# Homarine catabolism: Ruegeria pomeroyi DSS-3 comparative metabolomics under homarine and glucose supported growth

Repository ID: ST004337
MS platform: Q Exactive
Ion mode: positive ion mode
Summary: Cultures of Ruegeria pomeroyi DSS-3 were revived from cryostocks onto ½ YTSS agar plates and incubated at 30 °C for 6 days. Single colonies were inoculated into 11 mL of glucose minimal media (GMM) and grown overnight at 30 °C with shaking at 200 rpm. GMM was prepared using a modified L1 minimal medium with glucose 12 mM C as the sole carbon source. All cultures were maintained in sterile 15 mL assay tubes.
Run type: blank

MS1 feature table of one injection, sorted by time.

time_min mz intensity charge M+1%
0.14 259.148 1.3e5 - -
0.14 115.087 1.1e5 - -
0.14 154.098 1.1e5 - -
0.14 142.098 1.1e5 - -
0.14 117.066 1.1e5 - -
0.14 122.071 1.1e5 - -
0.14 316.285 9.3e4 - -
0.14 154.134 9.2e4 - -
0.14 152.082 8.6e4 - -
0.14 113.046 8.4e4 - -
0.14 109.076 7.4e4 - -
0.14 127.062 7.4e4 - -
0.14 125.107 7.3e4 - -
0.14 360.311 6.9e4 - -
0.14 89.072 6.8e4 - -
0.14 143.082 6.8e4 - -
0.14 162.076 6.7e4 - -
0.14 103.051 6.5e4 - -
0.14 168.077 6.5e4 - -
0.14 166.097 6.3e4 - -
0.14 129.102 6.2e4 - -
0.14 140.118 6.1e4 - -
0.14 170.093 6.1e4 - -
0.14 167.081 6.1e4 - -
0.14 130.086 6.1e4 - -
0.14 150.103 5.7e4 - -
0.14 156.077 5.7e4 - -
0.14 151.098 5.6e4 - -
0.14 332.279 5.6e4 - -
0.14 96.045 5.4e4 - -
0.14 195.123 5.0e4 - -
0.14 128.071 4.9e4 - -
0.14 110.060 4.7e4 - -
0.14 60.057 4.2e4 - -
0.14 155.093 4.1e4 - -
0.14 169.108 3.9e4 - -
0.14 117.103 3.9e4 - -
0.14 142.061 3.5e4 - -
0.14 288.253 3.1e4 - -
0.14 239.149 2.9e4 - -
0.15 85.077 1.6e5 - -
0.15 129.066 1.4e5 - -
0.15 99.092 1.1e5 - -
0.15 130.061 1.0e5 - -
0.15 115.123 9.5e4 - -
0.15 214.228 9.1e4 - -
0.15 396.395 8.2e4 - -
0.15 103.087 7.0e4 - -
0.15 256.133 7.0e4 - -
0.15 131.082 4.8e4 - -
0.15 76.076 4.4e4 - -
0.15 201.233 4.2e4 - -
0.15 144.077 4.1e4 - -
0.15 116.082 3.9e4 - -
0.15 165.091 1.6e4 - -
0.17 102.067 1.6e5 - -
0.17 88.051 1.5e5 - -
0.17 257.153 8.8e4 - -
0.17 106.087 5.1e4 - -
0.17 177.055 4.4e4 - -
0.17 117.114 4.2e4 - -
0.17 312.229 4.2e4 - -
0.17 99.067 1.4e4 - -
0.18 428.276 4.6e4 - -
0.18 286.212 4.4e4 - -
0.18 193.134 2.6e4 - -
0.18 158.118 1.5e4 - -
0.20 74.085 1.5e4 - -
0.21 521.359 5.5e4 - -
0.21 195.088 4.0e4 - -
0.23 162.907 1.9e4 - -
0.25 107.967 2.7e4 - -
0.25 165.147 2.1e4 - -
0.25 145.986 1.7e4 - -
0.25 101.079 1.5e4 - -
0.26 164.136 1.8e4 - -
0.26 73.065 1.5e4 - -
0.28 60.058 8.0e4 - -
0.28 98.985 3.1e4 - -
0.28 141.091 1.9e4 - -
0.28 125.096 1.7e4 - -
0.30 94.066 1.6e5 - -
0.30 184.889 2.0e4 - -
0.30 185.128 1.6e4 - -
0.31 136.076 7.5e4 - -
0.31 104.037 2.8e4 - -
0.33 122.060 2.8e4 - -
0.33 130.065 1.4e4 - -
0.34 329.280 2.8e4 - -
0.34 309.041 1.8e4 - -
0.36 138.091 7.5e4 - -
0.36 296.045 7.1e4 - -
0.36 89.108 4.1e4 - -
0.36 93.045 2.8e4 - -
0.36 399.394 1.6e4 - -
0.38 358.234 3.6e4 - -
0.38 304.284 1.9e4 - -
0.38 164.921 1.8e4 - -
0.39 384.358 3.0e4 - -
0.39 708.511 2.9e4 - -
